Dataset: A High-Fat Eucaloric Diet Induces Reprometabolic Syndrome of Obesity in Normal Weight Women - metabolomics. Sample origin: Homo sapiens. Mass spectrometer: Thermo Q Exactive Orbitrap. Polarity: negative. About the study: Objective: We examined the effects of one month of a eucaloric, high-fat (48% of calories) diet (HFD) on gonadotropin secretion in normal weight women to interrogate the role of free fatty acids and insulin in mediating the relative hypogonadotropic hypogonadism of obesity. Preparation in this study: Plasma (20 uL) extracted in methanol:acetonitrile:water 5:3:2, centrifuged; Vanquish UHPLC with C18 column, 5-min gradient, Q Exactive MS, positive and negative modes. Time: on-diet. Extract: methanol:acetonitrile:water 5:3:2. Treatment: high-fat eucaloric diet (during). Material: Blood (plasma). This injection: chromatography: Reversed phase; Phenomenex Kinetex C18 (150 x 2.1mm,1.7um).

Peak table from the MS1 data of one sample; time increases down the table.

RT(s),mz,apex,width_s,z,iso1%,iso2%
6,131.035,1.5e4,12,-,-,-
9,84.989,2.1e5,27,-,-,-
10,115.002,1.3e4,2,-,-,-
13,116.924,5.2e4,20,-,-,-
13,172.965,1.4e4,10,-,-,-
14,76.969,1.8e5,27,-,-,-
14,88.987,1.7e5,5,-,-,-
14,72.992,1.4e5,10,-,-,-
14,115.002,1.6e4,4,-,-,-
14,172.949,1.3e4,10,-,-,-
14,93.008,4.0e4,8,-,-,-
15,88.987,1.6e5,4,-,-,-
18,100.998,1.4e5,4,-,-,-
23,256.846,1.6e4,19,-,-,-
23,115.002,1.5e4,8,-,-,-
24,72.992,1.5e5,5,-,-,-
25,88.987,1.7e5,7,-,-,-
25,115.002,1.6e4,4,-,-,-
25,145.051,1.6e4,10,-,-,-
26,88.987,1.4e5,3,-,-,-
27,94.983,1.4e4,4,-,-,-
28,464.973,2.0e5,1,-,-,-
28,466.969,9.7e4,1,-,-,-
29,368.985,3.7e5,2,-,-,-
29,370.980,1.3e5,2,-,-,-
29,521.008,2.2e5,2,-,-,-
29,696.513,2.1e5,1,-,-,-
29,686.028,3.3e5,1,2,61,-
29,522.007,3.0e5,2,2,76,-
29,86.751,2.7e5,2,-,-,-
29,362.998,2.5e5,4,-,-,-
29,299.009,2.5e5,1,-,-,-
29,701.006,2.4e5,1,1,39,22
29,430.956,2.1e5,2,-,-,-
29,444.971,2.0e5,2,-,-,-
29,175.495,1.9e5,2,-,-,-
29,380.999,1.8e5,2,-,-,-
29,510.524,1.7e5,2,-,-,-
29,689.024,1.7e5,2,-,-,-
29,71.012,1.4e5,3,-,-,-
29,515.018,1.3e5,2,-,-,-
29,317.991,1.3e5,1,-,-,-
29,303.003,1.3e5,2,-,-,-
29,143.959,1.2e5,3,-,-,-
29,263.010,1.2e5,3,-,-,-
29,313.996,1.2e5,1,-,-,-
29,214.025,1.1e5,3,-,-,-
29,229.984,1.1e5,3,-,-,-
29,446.966,1.1e5,3,-,-,-
29,87.250,1.0e5,2,-,-,-
29,290.006,1.0e5,2,-,-,-
29,842.060,8.8e4,2,-,-,-
29,378.994,6.7e4,2,-,-,-
29,259.014,5.5e4,1,-,-,-
29,356.993,2.0e5,5,-,-,-
29,678.541,1.4e5,2,-,-,-
29,257.009,1.0e5,4,-,-,-
29,75.227,4.8e4,2,-,-,-
30,668.055,2.8e5,2,2,82,-
30,677.542,1.9e5,2,-,-,-
30,339.015,3.3e5,2,2,30,-
30,412.983,3.3e5,2,-,-,-
30,82.258,2.3e5,3,-,-,-
30,681.035,2.0e5,2,-,-,-
30,202.987,1.7e5,1,-,-,-
30,97.967,1.2e5,2,-,-,-
30,228.990,1.0e5,2,-,-,-
30,970.132,9.3e4,3,-,-,-
30,176.992,8.8e4,2,-,-,-
30,494.551,3.1e5,3,-,-,-
30,299.020,2.3e5,4,-,-,-
30,361.020,1.9e5,3,-,-,-
30,316.993,1.4e5,5,-,-,-
30,271.025,1.4e5,4,-,-,-
30,971.130,1.3e5,3,-,-,-
30,140.002,1.2e5,2,-,-,-
30,211.987,1.1e5,2,-,-,-
30,73.231,9.7e4,2,-,-,-
30,183.993,8.8e4,3,-,-,-
30,125.986,7.9e4,2,-,-,-
31,951.160,3.8e5,2,1,45,-
31,273.073,3.4e5,3,-,-,-
31,337.021,2.2e5,2,-,-,-
31,172.008,1.7e5,2,-,-,-
31,345.026,1.6e5,3,-,-,-
31,642.093,1.2e5,4,-,-,-
31,256.001,9.3e4,3,-,-,-
31,330.095,3.5e5,3,-,-,-
31,327.016,3.4e5,3,-,-,-
31,272.065,3.4e5,3,-,-,-
31,913.213,2.4e5,2,-,-,-
31,352.015,2.4e5,3,-,-,-
31,969.132,2.1e5,2,-,-,-
31,169.977,1.9e5,3,-,-,-
31,171.000,1.6e5,3,-,-,-
31,627.092,1.5e5,2,-,-,-
31,171.077,1.4e5,3,-,-,-
31,69.015,1.2e5,2,-,-,-
31,129.066,1.0e5,2,-,-,-
31,212.959,9.8e4,2,-,-,-
